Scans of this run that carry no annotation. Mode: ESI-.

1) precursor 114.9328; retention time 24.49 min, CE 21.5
{68.9942, 23.0}
{69.9977, 2.2}
{71.0123, 2.6}
{71.0485, 1.3}
{97.9299, 10.9}
{99.9244, 60.6}
{114.9328, 100.0}

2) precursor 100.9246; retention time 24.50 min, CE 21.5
{99.9244, 35.2}
{100.8995, 0.7}
{100.9246, 40.8}
{100.9322, 100.0}
{100.9672, 0.6}

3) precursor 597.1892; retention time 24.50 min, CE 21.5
{100.9321, 5.6}
{112.9840, 4.0}
{115.9194, 14.5}
{147.0554, 16.3}
{158.9745, 31.6}
{162.0250, 5.1}
{163.0326, 100.0}
{569.4877, 44.6}

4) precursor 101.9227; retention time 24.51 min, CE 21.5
{57.0331, 7.2}
{71.0394, 2.8}
{71.0445, 10.2}
{71.0483, 7.4}
{71.0515, 4.1}
{99.9244, 100.0}
{101.9227, 99.3}

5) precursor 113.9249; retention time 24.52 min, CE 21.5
{59.0487, 3.1}
{68.9943, 85.8}
{69.9976, 68.8}
{97.9299, 12.7}
{113.9249, 100.0}

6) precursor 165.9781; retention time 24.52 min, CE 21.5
{58.8988, 0.7}
{61.0219, 0.8}
{83.0515, 0.9}
{101.0032, 0.6}
{103.0568, 0.8}
{122.0593, 0.9}
{134.0056, 0.9}
{165.9781, 100.0}

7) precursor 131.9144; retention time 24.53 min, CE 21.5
{70.9896, 3.9}
{99.9243, 6.4}
{100.9322, 7.3}
{115.9194, 100.0}

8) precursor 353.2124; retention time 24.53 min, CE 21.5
{70.8864, 9.1}
{111.4539, 1.8}
{117.5198, 2.1}
{147.4934, 2.0}
{182.4122, 2.0}
{207.3095, 1.8}
{208.8927, 1.8}
{232.5218, 2.0}
{282.4817, 2.2}
{353.2124, 100.0}

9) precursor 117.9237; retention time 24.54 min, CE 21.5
{99.9244, 63.0}
{100.9245, 9.3}
{101.9227, 1.7}
{117.9274, 100.0}

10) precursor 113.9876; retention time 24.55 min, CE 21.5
{59.0487, 5.2}
{68.9943, 100.0}
{69.9976, 88.9}
{97.9298, 18.0}
{113.9876, 17.7}

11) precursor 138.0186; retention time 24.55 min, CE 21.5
{83.1016, 1.6}
{107.0169, 1.8}
{108.0205, 15.1}
{110.8938, 1.7}
{138.0185, 100.0}

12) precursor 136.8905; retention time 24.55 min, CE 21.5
{93.0332, 26.9}
{136.8906, 100.0}

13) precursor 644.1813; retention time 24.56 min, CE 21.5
{100.9321, 19.9}
{115.9194, 40.5}
{116.9193, 7.9}
{158.9743, 62.6}
{159.9748, 18.0}
{163.0328, 5.7}
{213.9082, 5.5}
{267.1058, 5.6}
{597.4832, 100.0}
{598.4850, 44.5}

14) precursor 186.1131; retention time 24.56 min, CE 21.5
{115.9202, 3.3}
{125.0959, 57.7}
{127.8874, 4.2}
{141.9044, 5.7}
{142.8974, 20.2}
{142.9409, 2.7}
{158.8921, 26.9}
{183.9988, 2.8}
{186.1127, 100.0}

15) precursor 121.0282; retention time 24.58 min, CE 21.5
{70.0276, 22.8}
{94.0282, 5.0}
{121.0283, 100.0}

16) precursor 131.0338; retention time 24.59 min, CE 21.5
{74.9319, 4.3}
{85.0645, 13.1}
{87.0438, 39.7}
{98.9378, 6.7}
{99.9244, 35.5}
{113.9250, 100.0}
{131.0339, 20.2}

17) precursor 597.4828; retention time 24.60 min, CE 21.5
{100.9322, 0.7}
{115.9194, 1.9}
{147.0553, 2.0}
{158.9745, 3.8}
{162.0249, 0.8}
{163.0326, 14.3}
{569.4871, 6.3}
{597.4826, 100.0}

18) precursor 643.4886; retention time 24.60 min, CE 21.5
{70.0467, 21.1}
{100.9322, 21.0}
{109.0477, 2.7}
{115.9194, 50.5}
{116.9193, 3.0}
{125.9296, 2.5}
{158.9745, 100.0}
{159.9752, 4.5}
{292.0627, 3.2}
{597.4826, 58.4}

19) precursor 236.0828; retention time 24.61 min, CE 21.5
{91.9298, 19.2}
{103.9188, 36.4}
{107.9251, 8.4}
{145.9299, 9.4}
{174.0082, 25.0}
{176.0246, 77.1}
{178.0402, 100.0}
{190.9265, 10.6}
{204.9399, 11.9}
{236.0825, 25.3}

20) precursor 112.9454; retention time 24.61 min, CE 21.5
{68.9007, 3.6}
{68.9942, 100.0}

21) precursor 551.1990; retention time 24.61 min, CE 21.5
{59.0119, 2.3}
{68.9942, 8.5}
{112.9843, 100.0}
{197.1404, 2.4}
{201.0096, 2.2}

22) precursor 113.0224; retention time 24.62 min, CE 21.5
{68.9943, 100.0}

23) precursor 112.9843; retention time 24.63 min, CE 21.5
{68.9943, 100.0}
{112.9843, 9.4}

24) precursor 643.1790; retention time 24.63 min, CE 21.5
{51.9886, 3.0}
{69.9163, 16.3}
{69.9206, 13.3}
{99.9249, 3.7}
{100.9321, 22.1}
{115.9195, 42.1}
{158.9745, 100.0}
{457.4753, 3.0}
{597.4825, 26.6}
{604.4856, 4.1}

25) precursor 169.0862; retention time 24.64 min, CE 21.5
{63.0003, 4.5}
{86.9626, 5.2}
{97.0645, 7.3}
{125.0598, 11.3}
{125.0960, 100.0}
{169.0858, 44.7}

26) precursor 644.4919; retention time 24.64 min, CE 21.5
{100.9322, 24.8}
{115.9194, 59.8}
{116.9197, 16.7}
{129.1674, 6.3}
{131.8325, 6.2}
{158.9745, 100.0}
{159.9755, 29.0}
{330.2711, 6.4}
{598.4904, 33.2}
{618.5926, 8.8}

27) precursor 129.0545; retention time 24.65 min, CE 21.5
{71.0431, 42.7}
{71.0481, 47.4}
{71.0513, 39.7}
{85.0280, 100.0}
{95.9191, 18.3}
{99.9243, 80.6}
{101.0233, 28.1}
{129.0544, 39.1}

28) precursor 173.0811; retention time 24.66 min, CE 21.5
{59.0123, 6.1}
{70.0769, 24.8}
{70.0810, 6.4}
{99.9245, 9.5}
{100.9437, 6.9}
{111.0800, 49.4}
{115.9192, 6.7}
{116.9270, 6.8}
{129.8782, 22.0}
{173.0811, 100.0}

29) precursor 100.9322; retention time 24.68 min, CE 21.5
{99.9244, 35.0}
{100.9021, 1.0}
{100.9246, 36.7}
{100.9322, 100.0}
{100.9662, 1.3}

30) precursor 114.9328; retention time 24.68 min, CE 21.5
{68.9942, 24.6}
{87.9194, 1.1}
{97.9298, 9.5}
{99.9244, 54.2}
{114.9327, 100.0}

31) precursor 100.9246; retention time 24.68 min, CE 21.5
{83.9293, 1.4}
{100.9246, 100.0}

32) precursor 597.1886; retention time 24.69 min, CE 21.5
{62.8859, 2.4}
{100.9321, 16.6}
{112.9840, 11.0}
{115.9194, 50.1}
{147.0554, 6.4}
{158.9745, 100.0}
{163.0325, 34.5}
{386.1178, 2.5}
{569.4876, 18.2}

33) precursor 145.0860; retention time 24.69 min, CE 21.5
{83.0488, 3.5}
{99.9244, 5.0}
{100.9322, 58.8}
{101.0593, 5.1}
{101.9324, 5.3}
{115.9194, 100.0}
{116.9195, 10.7}
{116.9272, 5.1}
{145.0860, 3.2}

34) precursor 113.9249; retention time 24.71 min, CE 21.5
{57.0329, 2.5}
{59.0487, 4.2}
{68.9942, 78.6}
{69.9976, 74.7}
{70.0285, 1.8}
{97.9298, 11.8}
{113.9249, 100.0}

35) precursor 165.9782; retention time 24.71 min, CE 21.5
{70.0206, 6.2}
{70.0248, 1.4}
{88.0319, 0.8}
{165.9781, 100.0}

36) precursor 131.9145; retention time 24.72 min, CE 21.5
{99.9243, 8.1}
{100.9321, 6.9}
{115.9194, 100.0}

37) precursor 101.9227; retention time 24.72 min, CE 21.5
{57.0333, 4.2}
{99.9244, 100.0}
{101.9228, 81.5}

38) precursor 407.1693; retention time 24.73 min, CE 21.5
{50.9337, 7.3}
{71.0414, 16.3}
{71.0464, 28.1}
{71.0498, 14.2}
{104.0423, 8.3}
{112.9841, 100.0}
{381.8181, 8.3}

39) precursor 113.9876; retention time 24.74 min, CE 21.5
{57.0330, 3.7}
{59.0487, 3.6}
{68.9943, 100.0}
{69.9976, 86.8}
{70.0922, 9.1}
{70.0964, 5.0}
{97.9298, 11.1}
{113.9876, 13.2}

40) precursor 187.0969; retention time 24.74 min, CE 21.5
{59.0123, 2.6}
{99.9244, 3.5}
{115.9194, 2.6}
{125.0959, 51.8}
{126.0994, 2.6}
{142.8973, 5.0}
{143.8981, 7.2}
{158.8922, 14.0}
{159.8929, 11.3}
{187.0971, 100.0}

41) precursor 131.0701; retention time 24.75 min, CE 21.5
{85.0643, 33.9}
{87.0437, 91.3}
{99.9243, 30.6}
{113.9250, 100.0}
{131.0701, 52.5}

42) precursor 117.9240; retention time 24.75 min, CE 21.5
{71.0281, 5.1}
{99.9244, 59.8}
{100.9244, 9.0}
{101.9226, 1.9}
{117.9274, 100.0}

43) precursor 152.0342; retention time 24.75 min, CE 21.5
{59.3225, 3.7}
{69.5001, 18.4}
{69.5043, 43.4}
{79.4785, 3.9}
{91.9301, 12.4}
{93.9457, 6.6}
{126.3893, 3.9}
{152.0343, 100.0}

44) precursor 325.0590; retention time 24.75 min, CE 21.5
{71.0407, 11.3}
{71.0462, 21.4}
{71.0496, 15.9}
{162.0245, 35.3}
{163.0327, 12.1}
{211.7560, 6.8}
{264.9683, 6.5}
{325.0591, 100.0}

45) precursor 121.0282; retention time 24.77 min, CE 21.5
{70.0257, 11.0}
{70.0300, 20.4}
{116.9789, 2.8}
{121.0283, 100.0}

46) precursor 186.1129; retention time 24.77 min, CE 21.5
{115.1009, 2.9}
{125.0960, 59.0}
{127.8878, 3.2}
{139.8885, 3.8}
{141.9042, 4.7}
{142.8969, 4.7}
{157.9692, 3.2}
{158.8919, 13.1}
{160.0003, 2.8}
{186.1127, 100.0}

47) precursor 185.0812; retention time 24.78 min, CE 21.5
{97.0642, 15.8}
{123.0806, 14.1}
{125.0957, 22.5}
{127.8881, 11.7}
{138.8893, 13.0}
{139.8889, 12.5}
{140.8988, 57.1}
{141.0910, 100.0}
{156.8932, 77.1}
{185.0811, 82.2}

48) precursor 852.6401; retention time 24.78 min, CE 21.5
{71.0415, 3.6}
{71.0469, 9.2}
{71.0503, 5.3}
{100.9321, 20.0}
{115.9193, 45.4}
{158.9745, 100.0}
{334.0011, 2.6}
{679.6262, 3.0}
{818.1134, 2.7}
{850.6494, 3.1}

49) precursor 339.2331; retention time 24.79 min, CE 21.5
{163.1116, 3.4}
{339.2331, 100.0}

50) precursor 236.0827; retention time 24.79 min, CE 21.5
{91.9298, 21.3}
{103.9188, 23.6}
{107.9249, 11.3}
{145.9294, 12.3}
{174.0090, 22.2}
{176.0244, 89.2}
{178.0399, 100.0}
{190.9279, 9.9}
{204.9402, 11.8}
{236.0828, 34.6}

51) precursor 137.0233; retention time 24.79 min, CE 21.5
{93.0332, 100.0}
{137.0233, 97.1}

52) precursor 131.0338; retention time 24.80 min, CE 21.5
{83.9774, 9.7}
{85.0644, 28.7}
{86.0617, 10.0}
{87.0437, 68.5}
{99.9244, 28.4}
{113.9248, 100.0}
{131.0342, 48.1}

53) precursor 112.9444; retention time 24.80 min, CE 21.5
{68.9943, 100.0}

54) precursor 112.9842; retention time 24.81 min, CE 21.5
{68.9943, 100.0}
{112.9843, 9.2}

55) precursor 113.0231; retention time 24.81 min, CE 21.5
{68.9943, 100.0}

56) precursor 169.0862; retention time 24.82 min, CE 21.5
{71.0487, 5.8}
{94.8832, 5.0}
{97.0640, 9.4}
{100.9992, 5.0}
{125.0594, 14.7}
{125.0959, 100.0}
{151.0874, 4.6}
{169.0859, 56.1}

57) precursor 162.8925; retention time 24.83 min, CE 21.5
{87.0865, 2.2}
{118.9913, 11.5}
{119.0493, 8.5}
{121.9500, 2.3}
{133.1673, 2.2}
{142.0180, 2.3}
{162.8927, 100.0}

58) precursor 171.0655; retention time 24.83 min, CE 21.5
{109.0643, 12.9}
{111.0792, 10.4}
{125.0955, 14.4}
{127.0754, 100.0}
{127.1118, 19.8}
{171.0657, 56.2}

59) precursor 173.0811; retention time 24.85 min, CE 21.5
{59.0123, 10.9}
{99.9244, 6.6}
{100.9322, 3.3}
{111.0803, 48.9}
{115.9192, 4.1}
{116.9274, 7.7}
{127.1115, 6.6}
{129.0906, 3.6}
{129.8782, 22.3}
{173.0811, 100.0}

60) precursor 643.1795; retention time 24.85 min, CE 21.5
{64.0082, 2.5}
{69.9258, 30.5}
{83.0891, 3.0}
{100.9322, 21.1}
{115.9194, 42.5}
{158.9745, 100.0}
{599.7089, 3.4}

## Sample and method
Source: Solanum lycopersicum
Instrument: Thermo Q Exactive Plus Orbitrap
Strain: Moneymaker
Method: C30 reversed phase, negative mode
Treatment: control (no waterlogging)
Extract: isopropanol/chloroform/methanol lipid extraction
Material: roots
Sample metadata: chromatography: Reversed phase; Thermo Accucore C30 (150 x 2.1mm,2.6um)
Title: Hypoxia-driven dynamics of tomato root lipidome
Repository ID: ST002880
